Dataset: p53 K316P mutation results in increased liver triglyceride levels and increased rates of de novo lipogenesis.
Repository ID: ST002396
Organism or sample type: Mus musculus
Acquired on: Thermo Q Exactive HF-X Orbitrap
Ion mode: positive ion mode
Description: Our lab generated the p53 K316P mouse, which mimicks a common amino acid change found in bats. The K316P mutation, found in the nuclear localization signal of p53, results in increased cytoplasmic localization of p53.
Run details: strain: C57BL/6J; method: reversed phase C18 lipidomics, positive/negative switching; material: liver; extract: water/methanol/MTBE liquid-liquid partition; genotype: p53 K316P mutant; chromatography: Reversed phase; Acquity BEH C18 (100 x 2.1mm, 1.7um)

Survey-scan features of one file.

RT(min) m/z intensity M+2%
12.88 699.536 9.4e6 -
12.88 865.712 9.2e6 -
12.88 491.410 9.1e6 -
12.88 739.566 8.9e6 -
12.88 523.379 8.0e6 -
12.88 399.253 7.8e6 -
12.88 545.509 7.6e6 -
12.88 441.300 7.5e6 -
12.88 599.555 7.4e6 -
12.88 455.316 7.4e6 -
12.88 839.662 7.2e6 -
12.88 727.565 7.2e6 -
12.88 883.738 6.3e6 -
12.88 882.730 6.2e6 -
12.88 990.755 6.1e6 -
12.88 237.112 5.9e6 -
12.88 945.695 5.9e6 -
12.88 720.686 5.8e6 -
12.88 331.191 5.0e6 -
12.88 685.519 4.9e6 -
12.88 682.671 4.4e6 -
12.88 575.410 4.2e6 -
12.88 617.457 4.1e6 -
12.88 477.446 4.0e6 -
12.88 589.426 3.9e6 -
12.88 507.348 3.7e6 -
12.88 481.332 3.6e6 -
12.88 658.651 3.3e6 -
12.88 771.650 3.1e6 -
12.88 836.734 3.0e6 -
12.88 961.670 2.1e6 -
12.88 664.661 1.8e6 -
12.88 1446.952 1.7e6 -
12.88 565.567 1.5e6 -
12.88 284.332 1.2e6 -
12.90 854.703 4.8e6 -
12.90 868.713 4.6e6 -
12.90 809.607 3.3e6 -
12.90 830.663 3.2e6 -
12.90 1154.874 3.0e6 -
